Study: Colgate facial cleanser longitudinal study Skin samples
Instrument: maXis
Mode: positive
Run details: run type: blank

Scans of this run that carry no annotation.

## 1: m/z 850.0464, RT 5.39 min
strong (>30%): 807.9970 850.0447
medium (5-30%): 152.1172 307.9717 321.9202 342.9109 359.9424 543.5991 675.9837 809.0092
weak (<5%): 134.9660 229.9110 284.1704 377.2182 545.0104 655.9586 695.9523 718.2788

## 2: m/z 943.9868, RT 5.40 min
strong (>30%): 943.9937
medium (5-30%): 211.0453 225.0231 231.9057 249.1487 276.1937 309.1550 357.1343 418.2364 452.2579 460.2712 498.3055 520.3002 529.3302 615.1356 647.2516 673.4022 869.4466

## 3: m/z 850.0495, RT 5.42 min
strong (>30%): 808.0007 850.0547
medium (5-30%): 228.9143 229.1301 267.9972 299.9295 315.2051 320.9102 337.1114 337.1724 341.2474 436.3446 452.9549 462.0074 675.9813 808.9978 809.0403 809.9953

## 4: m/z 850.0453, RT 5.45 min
strong (>30%): 807.9975
medium (5-30%): 149.0566 153.9949 223.1264 237.1243 245.9389 247.0063 261.0446 391.0847 414.0421 543.9574 560.2923 563.9647 605.2437 655.9631 675.9866 809.0033 813.5220

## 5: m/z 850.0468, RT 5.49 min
strong (>30%): 807.9938 850.0427
medium (5-30%): 165.0885 184.0786 245.9393 248.9135 255.1795 281.2125 299.9249 319.9390 320.9095 347.2311 419.2902 440.0048 563.9634 675.9806 723.4441 809.0156

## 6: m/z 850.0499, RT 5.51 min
strong (>30%): 808.0029 850.0497
medium (5-30%): 155.1050 197.1210 232.9292 245.9386 248.9167 271.0771 276.9787 357.2159 473.0278 523.9577 524.9493 544.9368 655.9784 675.9830 809.0049 847.5424

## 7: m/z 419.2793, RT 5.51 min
strong (>30%): 419.2736
medium (5-30%): 124.0787 137.1281 171.9354 231.1500 247.0041 251.1272 257.0326 259.1331 262.1777 281.1573 291.1601 294.1633 357.1793 361.3643 363.2734 401.2844 417.2635

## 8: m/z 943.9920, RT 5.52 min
strong (>30%): 943.9875
medium (5-30%): 162.0679 239.1298 293.1465 317.0595 322.1736 504.3728 517.2274 531.2245 611.3145 660.2946 661.3142 689.3645 707.1120 759.1079 847.6876 906.3823 925.0295

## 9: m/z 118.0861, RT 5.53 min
strong (>30%): 118.0846
medium (5-30%): 118.0479

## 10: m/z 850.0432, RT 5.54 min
strong (>30%): 807.9999 809.0054 850.0424
medium (5-30%): 166.0959 177.1570 206.1244 214.1762 233.9458 247.1458 277.1366 299.9198 302.1190 359.2444 451.9484 563.9786 675.9804 705.4603 810.0239

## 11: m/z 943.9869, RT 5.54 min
strong (>30%): 943.9985
medium (5-30%): 167.1115 177.0516 228.0208 394.0532 417.2248 421.1781 437.1795 445.2690 459.7411 498.9044 568.2319 647.0170 677.9648 719.4175 885.0399 902.0067 941.2563

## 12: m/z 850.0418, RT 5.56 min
strong (>30%): 808.0011
medium (5-30%): 127.0767 155.0992 201.1649 220.1440 230.9254 263.1253 319.9344 431.9406 438.1969 450.2026 451.9610 563.9678 609.2697 615.4193 675.9922 809.0046 815.3268

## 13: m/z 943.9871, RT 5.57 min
strong (>30%): 943.9781
medium (5-30%): 187.1494 317.1740 325.1665 334.9981 339.1692 349.0984 371.2166 396.2437 410.2693 437.1879 469.1115 510.1418 565.2836 595.0834 623.2539 807.5289 869.3577

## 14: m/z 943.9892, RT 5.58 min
strong (>30%): 943.9962
medium (5-30%): 188.1479 221.0772 264.1681 311.1352 325.1267 385.2101 399.0063 417.2212 426.2274 453.9053 507.1658 560.3278 597.3525 669.3067 779.3748 913.2886 940.3450

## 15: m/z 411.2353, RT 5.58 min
strong (>30%): 100.0485 104.1056 105.0746 311.2119 411.2346
medium (5-30%): 125.0920 127.0714 138.0961 171.0811 189.1271 251.1620 291.1995 297.0281 345.1893 351.1486 384.9572 409.3016 409.3328

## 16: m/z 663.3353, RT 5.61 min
strong (>30%): 661.4099 663.3383
medium (5-30%): 123.0417 125.0890 169.1029 175.1097 183.1030 193.1211 203.1131 231.0910 243.1330 296.0961 404.1847 421.2949 437.1880 465.2520 477.2397 627.2780

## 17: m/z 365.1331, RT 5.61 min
strong (>30%): 345.2873 365.1277
medium (5-30%): 107.0861 135.0747 137.0558 159.1133 179.0503 197.1542 219.0493 226.0550 237.0674 243.0989 249.1834 279.1885 297.1779 301.1420 303.1597 319.1465

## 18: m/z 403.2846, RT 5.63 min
strong (>30%): 155.1060 217.1274 229.0472 241.1850 263.1580 304.1929 307.1517 339.1608 339.2124 363.1955 383.2392 385.2751 401.2531

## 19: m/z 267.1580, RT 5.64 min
strong (>30%): 267.1558
medium (5-30%): 93.0704 143.1039 151.0815 151.1499 171.1239 207.1029 249.1540 251.2386 265.2076
weak (<5%): 254.7617

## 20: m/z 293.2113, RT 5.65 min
strong (>30%): 293.2072
medium (5-30%): 97.0715 152.0968 201.1247 225.1505 251.2032 251.9748 257.2006 287.0528 291.1940 291.2746
weak (<5%): 151.1097 251.1201 253.1298

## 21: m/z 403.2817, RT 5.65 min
strong (>30%): 403.2867
medium (5-30%): 116.1076 171.1423 175.0885 226.0291 253.1204 315.1859 315.2179 317.2067 319.1704 333.1616 360.1803 387.1278 401.1855 401.2309 401.2762
weak (<5%): 248.9369 326.1623

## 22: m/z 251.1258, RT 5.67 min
strong (>30%): 251.1282
medium (5-30%): 105.0723 113.9604 149.0241 149.0925 205.1635 245.1003

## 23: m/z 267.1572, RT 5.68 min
strong (>30%): 97.1030 267.1548
medium (5-30%): 95.0861 135.1119 227.2109 231.1273 233.1151 249.2124 250.1556 265.2054

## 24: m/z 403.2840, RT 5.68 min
strong (>30%): 403.2787
medium (5-30%): 209.1640 219.0153 222.0494 225.9569 249.0452 283.1585 305.2698 325.1950 364.0963 367.2182 385.2646 401.2772
weak (<5%): 367.1606

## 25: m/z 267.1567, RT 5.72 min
strong (>30%): 267.1541
medium (5-30%): 123.1344 165.0946 171.1332 251.2292 265.1341

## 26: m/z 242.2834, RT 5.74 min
strong (>30%): 242.2803
medium (5-30%): 137.1328 173.1488 182.9740 185.0707 205.1889 207.1333 224.2093 237.0480
weak (<5%): 81.0705

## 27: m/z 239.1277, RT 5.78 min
strong (>30%): 125.1346 163.0786 163.1405 183.1015 193.9573 200.1950 217.0670
medium (5-30%): 163.1600 185.1502

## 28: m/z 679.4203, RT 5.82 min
strong (>30%): 679.4124
medium (5-30%): 123.0626 153.0963 168.1013 179.1039 215.1825 229.1418 236.1475 303.1940 324.1921 325.1017 335.1960 366.1502 394.2229 450.2812 525.3297 597.9329 621.0576

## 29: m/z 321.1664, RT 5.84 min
strong (>30%): 321.1631
medium (5-30%): 127.1112 165.0497 197.0369 225.1128 228.0026 237.1796 268.2938 303.2169 317.1626 317.2060 319.1593 319.2159
weak (<5%): 207.1389 252.9369 270.2849 282.1046

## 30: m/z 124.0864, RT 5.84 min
strong (>30%): 123.9622 124.0863
medium (5-30%): 123.0880

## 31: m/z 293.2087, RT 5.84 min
strong (>30%): 95.0805 107.0901 117.9534 149.0580 159.1151 229.1247 230.0736 275.2077 291.1147
medium (5-30%): 121.1100

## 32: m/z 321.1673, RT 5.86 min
strong (>30%): 319.2227 321.1651
medium (5-30%): 165.1278 187.1346 210.1133 231.0885 275.0732 279.2228 283.2836 293.1345 319.1827
weak (<5%): 125.0941 217.1491 237.1112 314.2156

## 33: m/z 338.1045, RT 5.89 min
strong (>30%): 338.1081
medium (5-30%): 176.9759 177.1234 182.0891 188.1188 237.1494 294.2129 295.2261 298.1443 313.2055 333.2169

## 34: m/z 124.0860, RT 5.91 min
strong (>30%): 124.0858
medium (5-30%): 123.0962
weak (<5%): 124.1246

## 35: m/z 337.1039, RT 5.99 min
strong (>30%): 337.1027
medium (5-30%): 93.0711 97.1035 151.0929 189.1136 218.1551 271.1703 278.1711 335.1692
weak (<5%): 177.8391 223.1604 263.1107 277.1735 279.1815

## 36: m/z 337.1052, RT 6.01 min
strong (>30%): 273.1799 279.2419 282.2211 295.1509 301.2300 335.1582 335.1827 335.2302
medium (5-30%): 294.1340

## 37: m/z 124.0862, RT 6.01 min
strong (>30%): 124.0884
medium (5-30%): 105.0701 105.9556

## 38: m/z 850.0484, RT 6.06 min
strong (>30%): 807.9981
medium (5-30%): 143.1092 155.9870 177.9831 184.0721 255.1474 307.1888 359.9398 431.9422 451.9529 478.2927 515.9636 551.1185 635.9516 675.9792 809.0132 810.0101 850.0450

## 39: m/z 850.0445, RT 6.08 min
strong (>30%): 808.0066 809.0045 850.0458
medium (5-30%): 183.1403 227.9271 236.9789 246.1210 317.9414 319.9300 411.9401 437.0749 523.9576 543.9563 545.9580 583.9883 655.9793 675.9858 695.9937

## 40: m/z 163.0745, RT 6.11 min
strong (>30%): 163.0729
medium (5-30%): 105.0308

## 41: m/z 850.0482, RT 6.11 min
strong (>30%): 808.0037 850.0533
medium (5-30%): 161.0339 173.9836 175.1167 256.9791 277.9732 288.0045 319.9389 368.9820 460.9901 563.9707 656.9642 675.9803 809.0037 810.0852 847.5092 848.4731

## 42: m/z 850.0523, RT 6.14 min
strong (>30%): 807.9961
medium (5-30%): 173.9943 205.1700 248.1361 311.1472 318.9224 332.1448 365.1386 366.1661 411.9319 431.9546 467.1285 592.0349 675.9854 809.0001 810.0060 829.4280 850.0445

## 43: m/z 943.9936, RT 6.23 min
strong (>30%): 943.9804
medium (5-30%): 147.0805 211.1371 227.1343 263.2076 265.1416 317.1353 417.2549 463.3016 464.2813 481.3313 559.3338 572.3187 651.3187 669.3059 689.3518 742.4546 940.6850

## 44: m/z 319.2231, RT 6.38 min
strong (>30%): 319.2207
medium (5-30%): 246.1307 254.2566 273.1924 282.0478 285.0808 299.2807 317.2095
weak (<5%): 209.1595

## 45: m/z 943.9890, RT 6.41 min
strong (>30%): 252.1233 825.4093 943.9944
medium (5-30%): 208.1475 297.0972 391.1812 459.2366 501.2314 510.3157 611.4416 619.3521 665.3876 669.1791 768.4749 787.5262 828.9516 888.5386 903.4275

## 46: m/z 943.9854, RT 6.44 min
strong (>30%): 943.9974
medium (5-30%): 95.0488 147.1191 191.1035 250.1113 324.3275 352.1391 387.2325 450.2813 453.2391 537.3038 546.3533 641.4338 650.4006 676.4512 704.2167 718.3856 920.4282

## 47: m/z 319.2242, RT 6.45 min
strong (>30%): 161.1406 277.1325 296.9793 317.0578 317.1722
medium (5-30%): 277.2025

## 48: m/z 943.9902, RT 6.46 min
strong (>30%): 943.9857
medium (5-30%): 251.1967 279.2472 283.1528 296.0980 314.2750 364.2509 369.2769 386.1807 435.2740 464.0884 499.3060 505.4070 519.4134 613.3467 643.3344 675.4233 805.6161

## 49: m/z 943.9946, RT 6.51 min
strong (>30%): 943.9893
medium (5-30%): 235.1250 251.0863 257.1477 268.1816 294.0497 309.2303 333.2199 365.0459 379.2006 393.3035 403.2028 469.2748 507.3174 657.0604 701.4062 849.8666 941.1857

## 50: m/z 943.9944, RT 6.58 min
strong (>30%): 943.9932
medium (5-30%): 131.0823 171.1028 205.1153 299.1823 351.1657 362.1792 367.1663 442.1425 449.2344 473.3651 489.1166 531.3340 532.3370 613.3320 615.4264 663.3968 799.4592

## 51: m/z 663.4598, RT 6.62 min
strong (>30%): 663.4567
medium (5-30%): 122.1029 124.0815 133.0993 155.1076 165.0845 189.1641 197.1760 207.0509 239.2005 241.1563 295.1554 299.2029 311.2508 379.2226 431.3863 523.3173 661.3761

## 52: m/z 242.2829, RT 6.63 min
strong (>30%): 242.2811
medium (5-30%): 96.0911 97.0651 101.0577 149.1306 163.0676 225.2253
weak (<5%): 151.1510 205.1936

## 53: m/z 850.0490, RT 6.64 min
strong (>30%): 808.0020 809.0099 850.0407
medium (5-30%): 175.9916 236.9625 307.0468 320.9189 391.2036 411.9577 517.3256 523.0748 543.9547 563.9909 568.3329 675.9821 811.3936 835.4197 848.5229

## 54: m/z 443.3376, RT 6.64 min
strong (>30%): 112.0844 161.0789 167.1000 183.1420 189.1292 234.0437 299.1874 301.2121 307.2328 316.9416 321.2029 333.2097 381.0771 391.2288 423.3011 425.3186 425.3476
medium (5-30%): 416.2772

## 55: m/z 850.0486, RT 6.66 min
strong (>30%): 808.0048 850.0522
medium (5-30%): 137.0932 237.9491 243.9364 251.1468 389.9853 431.9312 443.2315 458.2477 563.9777 636.9789 675.9724 692.4894 695.9869 809.0021 847.4987 848.4941

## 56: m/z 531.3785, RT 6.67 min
strong (>30%): 531.3845
medium (5-30%): 99.0829 173.1351 175.1519 184.1040 193.1178 195.1016 233.1396 265.1941 283.1307 317.2847 325.1637 342.2042 344.2272 358.2183 427.2903 493.8199 529.3514

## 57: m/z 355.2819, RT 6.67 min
strong (>30%): 355.2791
medium (5-30%): 127.1131 149.1227 197.0977 251.2364 255.1702 295.2227 302.2516 313.1047 313.2841 314.8455 316.1322 327.1742 331.3018 337.2841 353.1526

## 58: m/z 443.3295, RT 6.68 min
strong (>30%): 85.0388 192.1820 203.1016 242.2790 283.2654 313.2213 331.2577 339.1049 341.3188 385.1715 405.3737 407.2823 440.3032 440.3957 441.2204 441.2928 441.4150
medium (5-30%): 123.1160

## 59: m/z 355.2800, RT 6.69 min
strong (>30%): 355.2768
medium (5-30%): 83.0802 179.0512 191.1059 208.1482 267.1608 290.0453 295.2188 313.2893 314.2975 331.2733 331.3118 332.3093 350.2823 353.0914
weak (<5%): 353.1913

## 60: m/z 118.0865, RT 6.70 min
strong (>30%): 118.0867
medium (5-30%): 117.0635
